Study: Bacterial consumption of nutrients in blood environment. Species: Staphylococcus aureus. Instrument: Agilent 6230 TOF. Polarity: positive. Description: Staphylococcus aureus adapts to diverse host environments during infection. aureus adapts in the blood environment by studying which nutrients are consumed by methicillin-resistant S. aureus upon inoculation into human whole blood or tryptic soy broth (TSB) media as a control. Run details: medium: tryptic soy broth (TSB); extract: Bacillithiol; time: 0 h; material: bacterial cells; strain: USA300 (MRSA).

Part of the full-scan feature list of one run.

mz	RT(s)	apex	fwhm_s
250.097	275	7.7e4	23
278.215	275	5.9e4	258
453.348	275	4.2e4	10
151.091	275	4.0e4	20
475.329	276	2.4e5	10
178.126	277	4.3e4	52
79.989	279	1.1e5	123
97.006	280	7.0e4	124
186.061	280	3.9e4	83
87.055	281	6.3e4	93
272.262	282	3.9e4	29
144.983	283	6.1e4	101
478.325	286	1.5e5	37
282.124	289	3.9e5	16
298.101	289	8.2e4	16
204.091	295	5.3e4	15
468.444	296	9.3e4	34
183.164	297	4.4e4	86
239.228	298	4.5e4	101
516.248	302	5.4e4	82
532.418	303	5.1e4	225
736.544	303	3.9e4	129
111.066	306	5.4e4	106
441.417	307	5.0e4	32
146.070	308	2.0e5	95
69.045	308	4.3e4	95
268.108	309	4.0e5	13
152.061	316	1.7e5	12
77.078	316	8.0e4	225
174.041	317	1.1e5	14
215.068	317	4.0e4	14
78.090	318	3.7e4	141
81.031	320	1.1e6	97
440.414	320	1.7e5	30
180.102	320	1.6e5	99
105.042	323	3.3e6	96
122.058	323	3.1e6	96
64.016	323	2.0e6	97
139.074	323	6.8e5	96
163.086	323	3.2e5	97
173.080	323	1.4e5	119
355.285	324	3.8e4	228
76.076	325	1.9e6	155
265.089	341	7.5e5	18
573.131	341	3.7e4	16
166.088	342	1.0e6	18
287.071	342	1.4e5	17
205.100	342	1.3e5	16
551.149	342	3.9e4	15
224.131	343	9.1e4	19
120.087	344	5.6e4	14
482.278	344	4.1e4	304
134.046	345	1.2e6	18
175.073	345	2.1e5	17
192.089	345	1.2e5	17
88.040	345	4.6e4	18
74.023	346	4.5e4	17
207.116	347	2.4e5	30
182.085	347	4.7e4	19
178.011	348	5.1e4	18
333.033	348	4.0e4	13
538.394	355	4.7e4	92
228.272	358	2.2e5	18
150.060	360	5.1e5	11
208.118	361	4.6e4	26
226.086	362	4.9e4	10
132.102	363	6.0e6	15
190.146	363	6.8e5	15
86.096	363	5.3e5	16
261.129	363	1.5e5	13
148.062	364	6.2e6	13
173.131	364	2.1e6	16
189.090	364	3.2e5	13
102.056	364	1.6e5	13
170.044	364	1.5e5	9
361.063	364	1.2e5	21
192.027	364	9.1e4	21
186.019	364	8.4e4	9
552.080	364	7.7e4	20
574.062	364	5.5e4	21
87.093	364	4.5e4	68
317.100	365	2.8e5	9
130.051	365	2.0e5	12
84.044	365	1.7e5	12
206.106	365	1.5e5	13
295.120	365	1.0e5	6
186.056	365	4.5e4	9
383.046	366	7.6e4	22
222.116	367	2.4e5	14
230.117	367	4.7e4	8
231.173	368	7.6e4	23
191.088	368	7.2e4	17
430.248	371	7.2e5	17
367.242	374	4.9e5	131
102.089	377	9.0e4	39
188.201	377	8.9e4	18
173.081	379	1.1e5	26
228.235	380	1.0e5	18
159.114	382	4.9e5	13
176.130	382	2.1e5	12
140.077	382	5.3e4	32
118.086	383	2.3e6	12
72.080	383	2.9e5	12
272.190	384	1.5e5	17
175.074	385	4.2e4	14
537.398	386	1.9e5	23
106.045	386	1.8e5	29
559.520	386	7.4e4	25
146.114	387	1.0e5	16
188.130	388	7.4e5	12
179.118	388	1.4e5	13
120.067	388	1.1e5	8
538.400	389	6.3e4	22
261.144	389	5.6e4	22
144.982	390	2.6e5	13
189.091	390	1.9e5	9
138.091	390	1.4e5	13
189.127	390	1.4e5	10
471.109	390	1.1e5	25
58.065	390	8.7e4	10
406.333	390	5.3e4	24
415.047	391	1.3e5	23
358.984	391	3.9e4	22
131.961	391	3.8e4	13
438.243	392	7.4e4	12
280.096	392	7.2e4	9
282.124	392	7.0e4	10
865.627	392	4.3e4	10
206.087	392	3.8e4	8
90.055	393	2.4e6	9
131.082	393	8.1e5	8
148.097	393	3.6e5	9
330.231	393	9.9e4	11
229.158	393	8.0e4	8
460.242	393	6.0e4	10
116.070	394	1.4e6	6
157.099	394	1.8e5	6
174.115	394	1.6e5	7
204.089	394	4.9e4	7
911.465	394	3.8e4	6
171.152	395	9.4e5	10
178.075	395	5.5e5	9
113.071	395	1.9e5	9
136.063	395	1.5e5	12
156.139	395	1.1e5	9
70.065	395	9.9e4	10
106.077	395	6.3e4	7
153.065	395	4.9e4	8
158.098	395	3.9e4	6
933.445	395	3.8e4	6
104.070	396	5.4e6	9
145.098	396	1.0e6	9
162.113	396	5.2e5	9
679.513	396	9.7e4	9
160.109	397	7.7e5	9
134.031	397	8.4e4	8
193.099	397	4.1e4	7
254.131	397	4.0e4	7
316.216	398	4.8e5	10
248.225	398	1.6e5	8
230.165	398	6.9e4	7
464.233	398	4.2e4	9
360.243	398	3.8e4	9
130.098	399	9.2e5	9
194.120	399	1.5e5	11
752.601	399	5.2e4	9
112.086	399	4.5e4	9
210.223	399	4.3e4	8
738.561	399	3.8e4	7
186.162	400	2.1e5	7
185.154	400	8.8e4	7
186.218	400	4.9e4	5
176.139	400	3.7e4	9
178.135	401	1.1e6	8
183.164	401	1.8e5	7
74.097	402	1.7e7	14
701.497	402	1.4e6	15
115.123	402	4.9e5	13
150.129	402	2.5e5	9
132.139	402	2.5e5	13
218.082	403	4.9e4	10
482.276	405	5.6e4	10
426.215	405	4.2e4	12
122.092	409	1.1e6	9
128.107	411	4.4e4	15
362.931	425	1.1e5	90
702.865	425	5.7e4	85
906.825	425	3.9e4	84
498.905	426	7.7e4	88
634.879	426	5.2e4	85
838.839	426	5.0e4	86
770.852	426	4.6e4	86
701.497	427	1.1e6	13
226.955	427	2.4e5	93
294.943	427	1.1e5	125
498.222	427	4.2e4	14
769.482	428	9.0e4	14
837.468	428	4.3e4	14
102.127	430	3.2e5	49
430.918	430	9.7e4	89
